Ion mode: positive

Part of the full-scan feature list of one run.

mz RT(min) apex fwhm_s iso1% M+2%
702.539 15.27 8.1e1 9 70 -
516.443 15.27 7.5e1 4 - -
632.608 15.27 7.0e1 3 - -
471.362 15.27 4.5e1 10 - -
394.345 15.27 4.2e1 15 - -
395.338 15.27 3.8e1 3 - -
327.268 15.27 3.7e1 5 - -
506.469 15.28 1.3e2 5 - -
489.404 15.28 1.1e2 3 - -
556.461 15.28 9.4e1 4 - -
618.581 15.28 8.1e1 7 - -
165.992 15.28 7.2e1 14 - -
641.546 15.28 4.5e1 5 - -
535.496 15.29 1.1e2 20 - -
572.443 15.29 8.7e1 4 - -
620.603 15.29 7.5e1 4 - -
464.418 15.29 7.3e1 10 - -
657.572 15.29 4.3e1 5 - -
440.365 15.30 1.3e2 7 - -
243.888 15.30 1.2e2 37 - -
493.448 15.30 1.2e2 5 - -
560.512 15.30 9.7e1 16 - -
435.367 15.30 8.2e1 24 - -
470.464 15.30 8.0e1 13 - -
396.338 15.30 7.1e1 8 - -
411.356 15.30 6.5e1 6 - -
747.581 15.30 4.7e1 7 - -
744.578 15.30 3.9e1 4 - -
751.517 15.30 3.6e1 3 - -
111.327 15.30 3.5e1 12 - -
531.470 15.31 1.2e2 5 - -
600.498 15.31 8.5e1 3 - -
512.511 15.31 8.3e1 16 - -
590.561 15.31 8.0e1 17 - -
474.400 15.31 4.9e1 3 - -
273.168 15.31 4.3e1 5 - -
415.305 15.31 3.7e1 4 - -
494.465 15.31 1.3e2 3 - -
501.409 15.31 9.3e1 7 - -
473.379 15.31 8.9e1 7 - -
439.388 15.31 5.9e1 9 - -
420.349 15.31 4.9e1 10 - -
496.479 15.32 1.6e2 4 51 -
143.963 15.32 1.5e2 61 - -
545.481 15.32 9.6e1 5 - -
463.400 15.32 9.5e1 19 - -
702.550 15.32 9.1e1 5 - -
483.464 15.32 8.7e1 9 - -
149.957 15.32 8.4e1 18 - -
455.434 15.32 5.5e1 6 - -
692.687 15.32 4.3e1 4 - -
256.266 15.32 3.9e1 8 - -
113.018 15.33 1.2e2 46 - -
547.497 15.33 1.1e2 4 - -
145.958 15.33 7.3e1 41 - -
636.628 15.33 6.9e1 10 - -
422.367 15.33 6.5e1 10 - -
165.994 15.33 6.4e1 32 - -
391.295 15.33 6.2e1 8 - -
456.455 15.33 5.9e1 15 - -
357.266 15.33 5.1e1 8 - -
690.675 15.33 4.5e1 3 - -
533.365 15.33 4.1e1 4 - -
604.569 15.34 9.0e1 7 - -
628.506 15.34 8.4e1 7 - -
603.544 15.34 6.8e1 5 - -
646.627 15.34 6.3e1 8 - -
678.259 15.34 4.1e1 3 - -
549.503 15.35 1.3e2 10 - -
245.883 15.35 6.3e1 15 - -
142.993 15.35 6.0e1 37 - -
380.328 15.35 5.5e1 3 - -
554.180 15.35 4.2e1 6 - -
373.104 15.35 3.0e1 3 - -
549.512 15.36 1.2e2 5 - -
435.364 15.36 9.1e1 3 - -
511.500 15.36 7.5e1 4 - -
443.339 15.36 7.2e1 16 - -
436.371 15.36 7.0e1 4 - -
568.191 15.36 4.9e1 3 - -
554.188 15.36 4.8e1 4 - -
644.496 15.36 4.7e1 5 - -
372.107 15.36 4.3e1 7 - -
153.952 15.36 4.1e1 11 - -
354.286 15.36 3.5e1 7 - -
555.174 15.36 3.3e1 4 - -
791.599 15.36 3.1e1 7 - -
371.103 15.36 9.9e1 8 - -
453.414 15.36 8.7e1 14 - -
601.526 15.36 8.0e1 6 - -
484.483 15.36 6.8e1 5 - -
454.441 15.36 6.7e1 4 - -
411.365 15.36 6.2e1 3 - -
442.440 15.36 3.8e1 4 - -
580.560 15.37 1.1e2 3 - -
620.613 15.37 8.8e1 3 - -
632.585 15.37 7.4e1 5 - -
511.389 15.37 4.5e1 9 - -
514.534 15.37 3.5e1 7 - -
542.577 15.37 3.4e1 11 - -
494.470 15.38 1.4e2 28 - -
531.458 15.38 1.3e2 16 - -
186.983 15.38 1.2e2 64 - -
503.435 15.38 1.2e2 8 - -
615.508 15.38 9.2e1 7 - -
469.444 15.38 8.3e1 10 - -
593.288 15.38 7.0e1 8 - -
425.369 15.38 6.1e1 4 - -
101.509 15.38 5.8e1 45 - -
660.504 15.38 4.9e1 5 - -
100.962 15.38 3.4e1 8 - -
623.648 15.38 3.2e1 3 - -
524.511 15.39 1.4e2 16 - -
545.474 15.39 9.7e1 3 - -
608.603 15.39 9.4e1 3 - -
459.363 15.39 7.3e1 6 - -
553.446 15.39 7.2e1 5 - -
610.621 15.39 6.5e1 7 - -
699.603 15.39 4.7e1 4 - -
527.536 15.39 4.5e1 5 - -
291.254 15.39 4.1e1 17 - -
393.318 15.39 3.9e1 3 - -
410.351 15.40 1.1e2 9 - -
419.346 15.40 1.1e2 19 - -
515.434 15.40 1.0e2 3 - -
513.424 15.40 8.4e1 13 - -
453.792 15.40 5.6e1 5 - -
471.479 15.40 3.8e1 6 - -
114.017 15.40 3.5e1 21 - -
505.450 15.41 1.5e2 34 - -
509.479 15.41 1.3e2 5 - -
517.438 15.41 1.3e2 3 - -
552.539 15.41 1.2e2 5 - -
566.558 15.41 1.1e2 12 - -
628.539 15.41 9.4e1 5 - -
450.396 15.41 6.7e1 20 - -
716.536 15.41 5.9e1 4 - -
658.632 15.41 4.4e1 5 - -
273.172 15.41 4.0e1 5 - -
555.559 15.41 3.9e1 7 - -
526.437 15.42 1.6e2 36 - -
536.516 15.42 1.5e2 10 - -
584.496 15.42 1.2e2 8 - -
465.411 15.42 1.2e2 22 - -
466.420 15.42 1.2e2 4 - -
573.488 15.42 1.1e2 3 - -
435.371 15.42 9.2e1 6 - -
540.449 15.42 9.0e1 8 - -
469.439 15.42 8.9e1 6 - -
582.594 15.42 7.6e1 5 - -
568.479 15.42 5.6e1 11 - -
707.511 15.42 4.4e1 7 - -
313.239 15.42 4.0e1 8 - -
496.481 15.42 1.6e2 5 - -
517.450 15.42 1.3e2 7 - -
658.525 15.42 1.2e2 32 - -
557.469 15.42 9.7e1 13 - -
223.991 15.42 8.6e1 34 - -
577.549 15.42 8.1e1 5 - -
411.361 15.42 6.4e1 3 - -
539.430 15.42 5.3e1 4 - -
624.644 15.42 5.3e1 4 - -
494.815 15.42 5.2e1 11 - -
663.474 15.42 5.1e1 6 - -
751.527 15.42 4.2e1 5 - -
256.921 15.42 3.2e1 7 - -
243.886 15.43 1.1e2 16 - -
591.542 15.43 9.1e1 4 - -
712.616 15.43 5.6e1 3 - -
486.393 15.43 5.3e1 10 - -
663.580 15.43 4.6e1 4 - -
444.350 15.43 4.3e1 4 - -
570.474 15.44 1.7e2 12 - -
509.473 15.44 1.4e2 3 - -
600.512 15.44 1.3e2 8 - -
571.485 15.44 1.2e2 17 - -
594.586 15.44 1.1e2 6 - -
530.469 15.44 1.0e2 4 - -
186.986 15.44 9.6e1 4 - -
284.914 15.44 9.2e1 22 - -
462.399 15.44 7.7e1 7 - -
379.308 15.44 7.3e1 17 - -
366.326 15.44 7.2e1 6 - -
149.954 15.44 7.1e1 25 - -
429.319 15.44 6.6e1 7 - -
539.541 15.44 6.5e1 3 - -
363.282 15.44 5.8e1 6 - -
471.362 15.44 4.7e1 3 - -
685.594 15.44 4.5e1 4 - -
486.506 15.44 4.1e1 12 - -
338.347 15.44 3.9e1 7 - -
313.906 15.44 3.2e1 7 - -
590.551 15.45 1.0e2 9 - -
602.561 15.45 8.7e1 5 - -
439.396 15.45 8.4e1 11 - -
638.555 15.45 4.0e1 6 - -
494.471 15.46 1.5e2 3 - -
466.427 15.46 1.1e2 3 - -
527.435 15.46 1.1e2 16 - -
702.555 15.46 9.3e1 4 - -
335.282 15.46 8.2e1 8 - -
616.569 15.46 7.0e1 4 - -
457.349 15.46 6.4e1 4 - -
427.392 15.46 6.1e1 16 - -
686.651 15.46 3.2e1 5 - -
542.448 15.47 1.1e2 29 - -
585.504 15.47 1.1e2 6 - -
512.517 15.47 1.0e2 20 - -
636.633 15.47 9.8e1 5 45 -
541.449 15.47 8.9e1 6 - -
618.596 15.47 8.6e1 4 - -
502.427 15.47 8.1e1 15 - -
577.543 15.47 8.0e1 3 - -
583.510 15.47 7.4e1 11 - -
684.591 15.47 5.8e1 7 - -
431.336 15.47 5.5e1 7 - -
442.433 15.47 4.6e1 17 - -
458.363 15.47 3.9e1 6 - -
573.496 15.47 1.1e2 5 - -
593.546 15.47 9.3e1 5 - -
464.414 15.47 7.7e1 12 - -
436.380 15.47 7.5e1 5 - -
408.360 15.47 7.1e1 12 - -
662.653 15.47 6.5e1 7 - -
581.486 15.47 6.2e1 5 - -
790.601 15.47 5.3e1 23 - -
412.384 15.47 4.5e1 12 - -
760.570 15.47 4.5e1 9 - -
556.461 15.48 1.1e2 8 - -
588.539 15.48 1.1e2 23 - -
580.581 15.48 1.0e2 10 - -
498.501 15.48 9.4e1 23 - -
410.351 15.48 9.3e1 5 - -
622.613 15.48 8.7e1 6 - -
497.388 15.48 5.1e1 6 - -
744.582 15.48 4.3e1 6 - -
151.955 15.48 3.7e1 4 - -
834.636 15.48 3.6e1 5 - -
566.564 15.49 1.0e2 4 - -
451.394 15.49 1.0e2 10 - -
424.371 15.49 9.6e1 2 - -
335.287 15.49 9.2e1 6 - -
555.465 15.49 8.7e1 11 - -
648.643 15.49 7.5e1 6 - -
453.791 15.49 6.1e1 20 - -
651.556 15.49 5.0e1 5 - -
474.403 15.49 4.6e1 6 - -
361.250 15.49 3.7e1 4 - -
375.276 15.49 3.4e1 4 - -
535.503 15.50 1.4e2 6 - -
480.450 15.50 1.3e2 44 - -
495.463 15.50 1.3e2 5 - -
658.520 15.50 1.2e2 9 - -
604.574 15.50 9.6e1 2 - -
512.410 15.50 7.9e1 5 - -
334.313 15.50 5.3e1 11 - -
454.398 15.51 1.6e2 14 - -
503.430 15.51 1.3e2 6 - -
513.423 15.51 1.0e2 8 - -
670.571 15.51 6.9e1 10 - -
567.567 15.51 6.9e1 15 - -
245.883 15.51 6.3e1 11 - -
474.386 15.51 5.1e1 6 - -
434.367 15.51 5.1e1 11 - -
674.663 15.51 4.8e1 4 - -
286.905 15.51 4.1e1 7 - -
353.280 15.51 3.6e1 4 - -
103.958 15.51 3.6e1 7 - -
414.396 15.51 3.0e1 6 - -
531.455 15.52 1.6e2 8 - -
599.511 15.52 1.1e2 6 - -
629.538 15.52 8.2e1 6 - -
396.338 15.52 8.0e1 12 - -
631.554 15.52 7.3e1 5 - -
747.570 15.52 6.5e1 8 - -
644.616 15.52 5.9e1 6 - -
394.348 15.52 5.0e1 7 - -
619.600 15.52 5.0e1 3 - -
494.817 15.52 4.8e1 6 - -
695.582 15.52 4.2e1 4 - -
696.608 15.52 4.1e1 4 - -
745.586 15.52 3.3e1 6 - -
570.473 15.53 1.6e2 4 - -
584.504 15.53 1.2e2 5 - -
592.579 15.53 1.1e2 4 - -
541.457 15.53 9.4e1 4 - -
632.605 15.53 8.9e1 6 - -
488.413 15.53 7.1e1 5 - -
582.602 15.53 5.9e1 6 - -
407.340 15.53 5.4e1 9 - -
415.307 15.53 5.0e1 12 - -
663.469 15.53 4.3e1 7 - -
583.599 15.53 4.1e1 12 - -
365.293 15.53 4.1e1 8 - -
445.341 15.53 1.3e2 5 - -
539.530 15.53 9.0e1 5 - -
271.277 15.53 8.4e1 7 - -
351.273 15.53 5.9e1 20 - -
339.278 15.53 4.4e1 5 - -
302.901 15.53 3.3e1 7 - -
715.214 15.53 3.1e1 6 - -
592.567 15.54 1.3e2 5 - -
561.513 15.54 1.2e2 13 - -
470.465 15.54 8.5e1 15 - -
409.356 15.54 7.6e1 11 - -
746.569 15.54 7.6e1 3 - -
512.524 15.54 7.3e1 7 - -
391.294 15.54 7.0e1 6 - -
371.284 15.54 4.4e1 7 - -
352.300 15.54 3.2e1 7 - -
489.418 15.55 1.4e2 5 - -
537.510 15.55 1.2e2 13 - -
559.498 15.55 1.2e2 9 - -
423.363 15.55 1.1e2 4 - -
478.433 15.55 1.0e2 13 - -
530.461 15.55 1.0e2 11 - -
473.374 15.55 9.6e1 8 - -
596.608 15.55 7.8e1 5 - -
692.698 15.55 4.2e1 6 - -
217.108 15.55 3.4e1 14 - -
927.251 15.55 3.0e1 6 - -
523.495 15.56 1.5e2 14 - -
540.548 15.56 1.0e2 14 52 -
472.367 15.56 4.2e1 4 - -
417.338 15.56 4.1e1 5 - -
102.093 15.56 3.4e1 8 - -
432.352 15.56 3.3e1 4 - -
504.446 15.57 1.2e2 17 - -
461.382 15.57 1.1e2 21 - -
598.503 15.57 1.1e2 6 - -
437.377 15.57 1.0e2 21 - -
646.614 15.57 9.2e1 9 - -
425.375 15.57 7.8e1 8 - -
488.408 15.57 6.9e1 9 - -
500.514 15.57 4.7e1 5 - -
688.666 15.57 4.2e1 3 - -
549.509 15.58 1.5e2 17 - -
495.468 15.58 1.3e2 7 - -
499.406 15.58 1.1e2 41 - -
467.432 15.58 1.1e2 9 - -
618.582 15.58 9.7e1 8 - -
648.626 15.58 9.4e1 4 - -
484.490 15.58 8.6e1 14 - -
699.596 15.58 7.3e1 7 - -
100.013 15.58 6.6e1 20 - -
291.256 15.58 4.8e1 16 - -
341.282 15.58 3.9e1 3 - -
465.414 15.58 1.4e2 10 - -
445.334 15.58 1.4e2 15 - -
642.562 15.58 8.7e1 3 - -
714.594 15.58 5.8e1 3 - -
617.476 15.58 5.3e1 5 - -
649.653 15.58 5.0e1 6 - -
542.568 15.58 3.9e1 15 - -
395.336 15.58 3.6e1 5 - -
576.543 15.59 1.4e2 18 - -
557.477 15.59 1.3e2 17 - -
525.516 15.59 1.1e2 10 - -
650.651 15.59 8.6e1 4 - -
142.995 15.59 6.1e1 13 - -
669.574 15.59 5.9e1 6 - -
834.606 15.59 3.3e1 5 - -
494.466 15.60 1.6e2 8 - -
615.523 15.60 1.3e2 9 - -
500.413 15.60 6.1e1 25 - -
245.886 15.60 5.1e1 9 - -
730.586 15.60 4.6e1 5 - -
103.960 15.60 3.7e1 13 - -
608.614 15.61 9.0e1 2 - -
408.356 15.61 6.0e1 10 - -
394.338 15.61 5.3e1 4 - -
286.910 15.61 4.8e1 15 - -
575.412 15.61 4.4e1 4 - -
505.446 15.62 1.6e2 5 - -
464.412 15.62 8.6e1 11 - -
409.350 15.62 8.1e1 14 - -
747.584 15.62 4.5e1 6 - -
469.354 15.62 4.1e1 5 - -
385.350 15.62 4.0e1 3 - -
499.501 15.62 3.7e1 4 - -
507.459 15.63 1.7e2 6 - -
468.416 15.63 1.6e2 5 - -
592.573 15.63 1.4e2 4 - -
560.509 15.63 1.3e2 4 - -
512.418 15.63 1.3e2 9 - -
485.388 15.63 1.3e2 31 44 -
580.573 15.63 1.2e2 5 - -
438.390 15.63 1.0e2 9 - -
659.532 15.63 7.6e1 6 - -
462.396 15.63 7.2e1 12 - -
457.354 15.63 7.0e1 8 - -
703.541 15.63 6.5e1 6 - -
623.533 15.63 6.3e1 5 - -
448.372 15.63 5.5e1 5 - -
313.240 15.63 5.2e1 11 - -
637.650 15.63 4.6e1 4 - -
165.991 15.63 4.4e1 6 - -
740.657 15.63 4.3e1 6 - -
619.571 15.64 8.2e1 5 - -
284.913 15.64 7.5e1 13 - -
